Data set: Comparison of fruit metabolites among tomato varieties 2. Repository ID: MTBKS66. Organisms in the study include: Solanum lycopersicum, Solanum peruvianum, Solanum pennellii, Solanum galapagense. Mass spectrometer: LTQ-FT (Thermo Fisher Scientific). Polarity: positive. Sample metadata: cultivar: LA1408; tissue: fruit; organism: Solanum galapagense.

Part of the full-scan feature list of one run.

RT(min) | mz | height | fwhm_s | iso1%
8.89 | 198.185 | 1.3e4 | 14 | -
8.89 | 308.086 | 5.1e3 | 34 | -
8.92 | 193.034 | 4.1e4 | 20 | -
8.92 | 1002.941 | 1.4e4 | 41 | 61
8.92 | 500.549 | 8.6e3 | 9 | -
8.94 | 380.032 | 9.0e4 | 103 | -
8.94 | 625.275 | 7.1e3 | 48 | -
8.94 | 410.023 | 7.0e3 | 38 | -
8.94 | 791.084 | 5.6e3 | 31 | -
8.97 | 308.091 | 5.2e4 | 27 | -
8.97 | 380.027 | 1.3e4 | 25 | -
8.97 | 407.030 | 5.2e3 | 53 | -
9.01 | 210.061 | 7.8e4 | 45 | -
9.01 | 1002.440 | 1.2e4 | 52 | -
9.04 | 500.118 | 1.4e4 | 13 | -
9.04 | 309.998 | 1.3e4 | 78 | -
9.04 | 376.029 | 1.2e4 | 18 | -
9.04 | 168.065 | 1.2e4 | 18 | -
9.04 | 1102.661 | 6.0e3 | 18 | -
9.07 | 381.035 | 1.6e4 | 92 | -
9.07 | 207.159 | 1.3e4 | 13 | -
9.10 | 906.427 | 2.5e4 | 116 | 60
9.10 | 324.207 | 1.4e4 | 44 | -
9.10 | 143.118 | 8.6e3 | 39 | -
9.13 | 234.061 | 7.9e4 | 27 | -
9.13 | 236.184 | 2.8e4 | 34 | -
9.13 | 438.980 | 2.6e4 | 31 | -
9.13 | 198.185 | 1.4e4 | 20 | -
9.13 | 494.066 | 6.9e3 | 52 | -
9.16 | 286.103 | 1.1e4 | 29 | -
9.19 | 906.928 | 2.8e4 | 109 | 32
9.19 | 407.043 | 1.3e4 | 34 | -
9.19 | 207.159 | 1.2e4 | 41 | -
9.19 | 250.038 | 1.1e4 | 22 | -
9.22 | 604.621 | 9.0e3 | 13 | 78
9.22 | 249.208 | 5.5e3 | 7 | -
9.25 | 245.077 | 1.3e4 | 26 | -
9.25 | 215.016 | 5.9e3 | 20 | -
9.28 | 195.088 | 1.7e4 | 92 | -
9.28 | 834.408 | 5.7e3 | 14 | -
9.31 | 541.281 | 6.2e3 | 16 | -
9.31 | 398.053 | 6.0e3 | 37 | -
9.37 | 266.232 | 1.9e4 | 57 | -
9.37 | 198.185 | 1.6e4 | 19 | -
9.37 | 168.065 | 1.2e4 | 21 | -
9.46 | 224.186 | 6.3e3 | 50 | -
9.48 | 163.060 | 1.3e4 | 25 | -
9.48 | 391.284 | 1.1e4 | 147 | -
9.48 | 295.267 | 6.7e3 | 10 | -
9.48 | 281.008 | 6.7e3 | 46 | -
9.51 | 249.206 | 4.4e4 | 20 | -
9.51 | 236.184 | 2.9e4 | 25 | -
9.51 | 397.055 | 7.1e3 | 29 | -
9.54 | 619.043 | 1.3e4 | 12 | -
9.60 | 1101.660 | 9.1e3 | 81 | -
9.63 | 210.061 | 3.0e4 | 11 | -
9.63 | 810.878 | 7.8e3 | 35 | 67
9.63 | 1119.722 | 7.2e3 | 27 | -
9.66 | 230.990 | 3.2e4 | 20 | -
9.69 | 234.061 | 2.6e4 | 11 | -
9.69 | 256.081 | 2.3e4 | 11 | -
9.69 | 609.290 | 2.3e4 | 203 | -
9.72 | 244.092 | 1.5e4 | 5 | -
9.72 | 168.065 | 1.5e4 | 27 | -
9.72 | 238.092 | 1.5e4 | 16 | -
9.72 | 252.217 | 1.1e4 | 73 | -
9.72 | 1118.720 | 9.4e3 | 75 | -
9.75 | 541.280 | 9.8e3 | 23 | -
9.75 | 287.222 | 7.2e3 | 30 | -
9.78 | 589.082 | 9.0e3 | 39 | -
9.78 | 295.267 | 5.6e3 | 16 | -
9.81 | 244.093 | 8.0e4 | 5 | -
9.81 | 236.184 | 2.7e4 | 24 | -
9.81 | 818.411 | 1.1e4 | 65 | 90
9.81 | 810.432 | 9.6e3 | 38 | 81
9.84 | 325.113 | 3.1e4 | 55 | -
9.84 | 163.060 | 1.5e4 | 27 | -
9.84 | 907.933 | 7.6e3 | 16 | -
9.84 | 469.353 | 7.3e3 | 14 | -
9.87 | 377.041 | 4.6e4 | 191 | -
9.87 | 249.206 | 3.9e4 | 26 | -
9.87 | 810.375 | 1.0e4 | 37 | -
9.90 | 324.207 | 1.3e4 | 55 | -
9.96 | 250.038 | 2.2e4 | 7 | -
9.96 | 337.076 | 1.5e4 | 15 | -
9.96 | 250.209 | 1.5e4 | 9 | -
9.96 | 207.159 | 1.5e4 | 18 | -
9.96 | 222.097 | 1.2e4 | 15 | -
9.99 | 234.061 | 5.1e4 | 36 | -
9.99 | 198.185 | 1.6e4 | 11 | -
9.99 | 245.077 | 1.4e4 | 37 | -
10.02 | 163.060 | 1.2e4 | 13 | -
10.05 | 193.034 | 6.7e4 | 6 | 17
10.05 | 402.088 | 4.9e4 | 20 | 21
10.05 | 423.017 | 4.1e4 | 24 | -
10.05 | 404.034 | 2.7e4 | 12 | -
10.05 | 438.980 | 2.3e4 | 22 | -
10.05 | 210.059 | 5.8e3 | 22 | -
10.08 | 210.061 | 9.0e4 | 16 | -
10.08 | 596.061 | 3.1e4 | 16 | -
10.08 | 801.307 | 1.8e4 | 29 | 44
10.08 | 407.043 | 1.3e4 | 10 | -
10.12 | 769.114 | 6.9e4 | 14 | 27
10.12 | 1153.166 | 6.1e4 | 10 | 47
10.12 | 577.088 | 4.2e4 | 14 | -
10.12 | 238.092 | 1.7e4 | 18 | -
10.12 | 322.077 | 1.3e4 | 16 | -
10.12 | 769.098 | 1.3e4 | 8 | -
10.12 | 1249.636 | 7.5e3 | 10 | -
10.15 | 230.990 | 5.4e4 | 18 | -
10.15 | 1249.179 | 4.1e4 | 10 | 53
10.15 | 1153.669 | 3.7e4 | 10 | 79
10.15 | 1249.681 | 2.8e4 | 10 | 77
10.15 | 234.062 | 2.6e4 | 12 | -
10.15 | 1345.192 | 1.5e4 | 8 | -
10.15 | 437.972 | 1.4e4 | 20 | -
10.15 | 253.092 | 1.3e4 | 10 | -
10.15 | 786.141 | 1.2e4 | 14 | -
10.15 | 256.043 | 8.2e3 | 22 | -
10.19 | 500.048 | 2.9e4 | 18 | 43
10.19 | 324.207 | 1.4e4 | 22 | -
10.19 | 631.007 | 1.4e4 | 20 | -
10.19 | 692.075 | 1.4e4 | 16 | -
10.19 | 599.057 | 1.1e4 | 16 | -
10.19 | 596.562 | 1.1e4 | 14 | -
10.19 | 791.085 | 9.7e3 | 8 | -
10.19 | 604.047 | 8.1e3 | 12 | -
10.19 | 423.012 | 6.3e3 | 12 | -
10.22 | 407.043 | 1.3e4 | 8 | -
10.22 | 619.056 | 1.1e4 | 20 | -
10.22 | 215.016 | 7.6e3 | 18 | -
10.22 | 230.988 | 5.4e3 | 14 | -
10.26 | 210.061 | 6.5e4 | 12 | -
10.26 | 409.019 | 4.6e4 | 26 | -
10.26 | 601.046 | 1.9e4 | 20 | -
10.26 | 407.030 | 6.1e3 | 12 | -
10.26 | 424.020 | 6.0e3 | 14 | -
10.29 | 609.270 | 5.2e4 | 23 | -
10.29 | 249.206 | 4.1e4 | 33 | -
10.29 | 906.427 | 2.1e4 | 21 | 113
10.29 | 198.185 | 1.5e4 | 37 | -
10.29 | 247.165 | 8.7e3 | 10 | -
10.29 | 619.044 | 8.4e3 | 10 | -
10.29 | 1002.439 | 7.9e3 | 8 | 132
10.32 | 380.037 | 6.3e3 | 37 | -
10.35 | 287.221 | 5.8e3 | 16 | -
10.39 | 207.159 | 1.3e4 | 65 | -
10.39 | 193.035 | 9.8e3 | 12 | -
10.39 | 142.097 | 6.3e3 | 24 | -
10.45 | 294.264 | 2.4e4 | 26 | -
10.45 | 143.118 | 9.2e3 | 40 | -
10.49 | 541.281 | 1.1e4 | 28 | -
10.55 | 170.081 | 1.9e4 | 7 | -
10.55 | 332.137 | 6.2e3 | 10 | -
10.58 | 168.065 | 1.4e4 | 41 | -
10.58 | 612.207 | 5.9e3 | 38 | -
10.60 | 332.134 | 8.6e4 | 10 | 15
10.60 | 170.081 | 2.1e4 | 7 | -
10.60 | 163.060 | 1.5e4 | 33 | -
10.60 | 391.284 | 1.3e4 | 125 | -
10.60 | 287.221 | 6.0e3 | 41 | -
10.63 | 245.113 | 1.2e4 | 9 | -
10.66 | 142.097 | 6.1e3 | 14 | -
10.66 | 377.045 | 5.5e3 | 34 | -
10.69 | 249.206 | 3.5e4 | 11 | -
10.69 | 378.038 | 2.0e4 | 224 | -
10.69 | 1123.676 | 6.2e3 | 17 | -
10.72 | 380.032 | 8.2e4 | 102 | 16
10.72 | 294.264 | 2.3e4 | 38 | -
10.72 | 266.232 | 2.2e4 | 35 | -
10.72 | 224.186 | 7.8e3 | 76 | -
10.75 | 206.102 | 2.1e4 | 11 | -
10.75 | 195.088 | 1.7e4 | 16 | -
10.75 | 376.043 | 1.5e4 | 7 | -
10.75 | 551.351 | 9.3e3 | 14 | 87
10.75 | 812.417 | 7.4e3 | 56 | -
10.78 | 236.184 | 2.5e4 | 7 | -
10.78 | 234.061 | 9.0e3 | 13 | -
10.78 | 171.076 | 6.7e3 | 9 | -
10.81 | 811.372 | 6.6e3 | 17 | -
10.84 | 195.088 | 1.6e4 | 13 | -
10.84 | 235.060 | 5.5e3 | 25 | -
10.88 | 249.206 | 3.5e4 | 15 | -
10.88 | 171.076 | 6.6e3 | 7 | -
10.88 | 541.280 | 6.3e3 | 9 | -
10.91 | 204.087 | 1.5e4 | 52 | -
10.94 | 252.217 | 8.7e3 | 70 | -
10.97 | 609.290 | 2.4e4 | 63 | -
10.97 | 610.273 | 2.3e4 | 97 | -
11.00 | 469.353 | 1.6e4 | 54 | -
11.00 | 403.095 | 1.6e4 | 12 | -
11.00 | 308.000 | 9.7e3 | 77 | -
11.00 | 234.061 | 9.5e3 | 25 | -
11.03 | 609.298 | 8.2e3 | 78 | -
11.05 | 195.088 | 1.6e4 | 28 | -
11.05 | 380.027 | 9.9e3 | 21 | -
11.05 | 268.104 | 6.4e3 | 11 | -
11.05 | 172.169 | 6.4e3 | 21 | -
11.08 | 429.118 | 2.0e4 | 14 | -
11.08 | 308.085 | 1.5e4 | 12 | -
